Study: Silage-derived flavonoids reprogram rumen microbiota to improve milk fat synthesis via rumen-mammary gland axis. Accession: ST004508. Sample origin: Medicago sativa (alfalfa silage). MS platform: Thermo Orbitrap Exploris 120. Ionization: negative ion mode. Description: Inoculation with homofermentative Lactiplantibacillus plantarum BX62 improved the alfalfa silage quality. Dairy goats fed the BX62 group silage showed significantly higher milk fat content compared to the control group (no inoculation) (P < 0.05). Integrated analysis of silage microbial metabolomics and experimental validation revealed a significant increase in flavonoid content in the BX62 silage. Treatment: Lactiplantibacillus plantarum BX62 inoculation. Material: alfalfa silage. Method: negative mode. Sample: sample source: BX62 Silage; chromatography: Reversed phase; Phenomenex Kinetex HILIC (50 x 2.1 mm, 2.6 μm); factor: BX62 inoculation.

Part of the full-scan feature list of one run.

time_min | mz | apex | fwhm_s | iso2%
4.21 | 1057.4819 | 7.0e6 | 7 | 23
4.21 | 621.4350 | 7.0e6 | 3 | -
4.21 | 449.2529 | 5.1e6 | 4 | -
4.21 | 623.4505 | 4.5e6 | 3 | -
4.21 | 693.3468 | 2.9e6 | 5 | -
4.21 | 383.2424 | 2.8e6 | 5 | -
4.21 | 351.2160 | 1.7e6 | 7 | -
4.21 | 865.4199 | 1.6e6 | 4 | -
4.21 | 635.4143 | 1.6e6 | 5 | -
4.21 | 463.0897 | 1.0e6 | 6 | -
4.21 | 961.6216 | 9.9e5 | 6 | -
4.22 | 345.1974 | 4.2e6 | 5 | -
4.22 | 374.2166 | 3.7e6 | 4 | -
4.22 | 691.4039 | 2.8e6 | 6 | -
4.22 | 410.2110 | 1.6e6 | 4 | -
4.22 | 749.3734 | 1.1e6 | 4 | -
4.22 | 227.1279 | 1.0e6 | 5 | -
4.23 | 498.2455 | 3.9e6 | 6 | -
4.23 | 457.1885 | 3.5e6 | 5 | -
4.23 | 705.3831 | 3.3e6 | 4 | -
4.23 | 357.2631 | 2.6e6 | 3 | -
4.23 | 393.2233 | 2.1e6 | 7 | -
4.23 | 382.1981 | 1.7e6 | 5 | -
4.23 | 361.1769 | 1.7e6 | 4 | -
4.23 | 355.2110 | 1.6e6 | 8 | -
4.23 | 323.6870 | 1.5e6 | 5 | -
4.23 | 257.1747 | 1.4e6 | 3 | -
4.23 | 331.1819 | 1.2e6 | 3 | -
4.23 | 370.2581 | 1.2e6 | 5 | -
4.23 | 165.1277 | 1.1e6 | 3 | -
4.23 | 779.4561 | 1.0e6 | 3 | -
4.23 | 357.1210 | 1.0e6 | 8 | -
4.23 | 455.1576 | 6.0e6 | 6 | -
4.23 | 289.1798 | 3.7e6 | 6 | -
4.23 | 353.2319 | 3.7e6 | 4 | -
4.23 | 533.3832 | 3.5e6 | 2 | -
4.23 | 197.0964 | 3.3e6 | 2 | -
4.23 | 269.1748 | 3.2e6 | 2 | -
4.23 | 265.1799 | 1.5e6 | 5 | -
4.23 | 341.2682 | 1.3e6 | 4 | -
4.23 | 383.2785 | 1.2e6 | 4 | -
4.24 | 527.3493 | 3.6e6 | 5 | 33
4.24 | 551.3936 | 3.2e6 | 5 | -
4.24 | 554.3681 | 3.0e6 | 3 | -
4.24 | 293.2111 | 2.3e6 | 3 | -
4.24 | 617.4034 | 1.4e6 | 2 | -
4.25 | 417.2845 | 5.5e6 | 3 | -
4.25 | 209.1174 | 4.9e6 | 3 | -
4.25 | 491.2559 | 4.2e6 | 4 | -
4.25 | 408.2738 | 1.4e6 | 5 | -
4.25 | 343.1666 | 4.2e6 | 3 | 31
4.25 | 625.4662 | 2.4e6 | 3 | -
4.25 | 1027.5131 | 1.5e6 | 4 | -
4.25 | 427.2681 | 1.4e6 | 6 | -
4.25 | 395.2406 | 1.4e6 | 3 | -
4.25 | 456.1609 | 1.3e6 | 6 | -
4.25 | 370.1856 | 1.2e6 | 3 | -
4.25 | 895.4352 | 1.1e6 | 5 | -
4.26 | 376.2325 | 7.8e6 | 3 | -
4.26 | 339.2162 | 6.8e6 | 3 | -
4.26 | 397.2579 | 4.3e6 | 3 | -
4.26 | 425.2159 | 2.9e6 | 5 | -
4.26 | 513.2517 | 1.4e6 | 4 | -
4.26 | 187.1332 | 1.0e6 | 3 | -
4.27 | 627.4822 | 7.0e6 | 2 | 11
4.27 | 424.2087 | 5.3e6 | 4 | -
4.27 | 953.4701 | 3.8e6 | 4 | -
4.27 | 72.3796 | 2.7e6 | 3 | -
4.27 | 101.2786 | 2.2e6 | 2 | -
4.27 | 559.3622 | 2.0e6 | 3 | -
4.27 | 983.5191 | 1.9e6 | 4 | -
4.27 | 515.3729 | 1.0e6 | 3 | -
4.27 | 975.5991 | 1.0e6 | 3 | -
4.27 | 485.3256 | 3.5e6 | 3 | -
4.27 | 213.1487 | 2.7e6 | 3 | -
4.27 | 807.4143 | 2.6e6 | 4 | -
4.27 | 104.7245 | 1.9e6 | 2 | -
4.27 | 909.4826 | 1.9e6 | 3 | -
4.27 | 969.5074 | 1.8e6 | 3 | -
4.27 | 410.2898 | 1.1e6 | 4 | -
4.27 | 991.5140 | 1.1e6 | 3 | -
4.27 | 714.4045 | 1.0e6 | 3 | -
4.28 | 506.2611 | 5.1e6 | 5 | -
4.28 | 984.5103 | 3.7e6 | 3 | -
4.28 | 893.4147 | 3.6e6 | 4 | -
4.28 | 407.2542 | 1.4e6 | 3 | -
4.29 | 947.4737 | 8.0e6 | 5 | 41
4.29 | 469.0793 | 7.2e6 | 6 | -
4.29 | 391.2241 | 4.1e6 | 3 | -
4.29 | 424.7103 | 2.3e6 | 4 | -
4.29 | 407.1724 | 2.1e6 | 9 | -
4.29 | 425.1470 | 1.7e6 | 6 | -
4.29 | 101.2788 | 3.1e6 | 3 | -
4.29 | 927.4918 | 3.0e6 | 5 | 18
4.29 | 337.1643 | 2.5e6 | 4 | -
4.29 | 675.3362 | 1.7e6 | 5 | -
4.29 | 1006.5147 | 1.7e6 | 6 | -
4.29 | 1013.5349 | 1.7e6 | 3 | -
4.29 | 974.4928 | 1.6e6 | 5 | -
4.29 | 101.3904 | 1.4e6 | 4 | -
